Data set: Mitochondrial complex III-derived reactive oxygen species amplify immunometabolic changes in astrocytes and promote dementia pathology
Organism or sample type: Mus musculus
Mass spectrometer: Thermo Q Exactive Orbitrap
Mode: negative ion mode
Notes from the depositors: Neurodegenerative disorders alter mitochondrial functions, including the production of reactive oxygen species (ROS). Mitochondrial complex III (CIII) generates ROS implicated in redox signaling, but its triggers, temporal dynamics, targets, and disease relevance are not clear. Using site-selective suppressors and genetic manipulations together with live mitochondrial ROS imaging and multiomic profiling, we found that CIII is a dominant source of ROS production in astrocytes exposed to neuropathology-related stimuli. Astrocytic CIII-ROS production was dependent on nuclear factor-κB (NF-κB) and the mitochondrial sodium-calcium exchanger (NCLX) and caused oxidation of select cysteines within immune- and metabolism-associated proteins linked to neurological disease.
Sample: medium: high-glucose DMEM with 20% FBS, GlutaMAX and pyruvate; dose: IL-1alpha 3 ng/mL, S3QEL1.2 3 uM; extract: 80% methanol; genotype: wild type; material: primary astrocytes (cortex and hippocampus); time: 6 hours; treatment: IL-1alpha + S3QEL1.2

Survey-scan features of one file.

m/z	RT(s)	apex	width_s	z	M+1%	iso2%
425.040	387	8.0e4	42	-	-	-
299.002	387	4.1e4	69	-	-	-
367.028	387	3.8e4	54	-	-	-
529.037	387	3.0e4	48	-	-	-
301.026	387	2.5e4	82	-	-	-
365.031	388	2.9e5	66	-	-	-
447.034	388	1.1e5	60	-	-	-
201.016	388	3.4e4	50	-	-	-
342.966	388	3.2e4	60	-	-	-
201.035	388	2.8e4	16	-	-	-
99.006	390	2.8e5	380	-	-	-
226.083	390	5.0e4	13	-	-	-
345.034	390	3.5e4	46	-	-	-
343.037	391	1.3e5	51	-	-	-
426.042	391	3.1e4	56	-	-	-
357.061	392	1.1e5	13	1	22	-
147.045	394	1.8e5	5	-	-	-
274.036	394	7.8e4	13	-	-	-
178.027	394	3.2e4	9	-	-	-
274.024	394	3.0e4	11	-	-	-
238.989	394	2.5e4	102	-	-	-
344.038	395	4.6e4	62	-	-	-
188.093	395	4.3e4	16	-	-	-
220.065	395	3.6e4	13	-	-	-
296.018	395	2.5e4	9	-	-	-
162.023	396	1.6e5	15	1	12	-
277.011	396	4.8e4	15	-	-	-
385.074	396	4.6e4	9	-	-	-
142.014	396	3.6e4	355	-	-	-
249.992	396	3.1e4	13	-	-	-
158.046	397	2.4e5	14	1	7	-
227.997	397	3.9e4	22	-	-	-
193.033	397	3.7e4	13	-	-	-
134.036	397	3.5e4	140	-	-	-
255.029	399	5.3e4	12	-	-	-
530.097	399	4.6e4	16	-	-	-
553.094	399	2.4e4	15	-	-	-
364.042	400	4.4e4	17	-	-	-
211.061	400	3.4e4	12	-	-	-
152.046	400	3.3e4	129	-	-	-
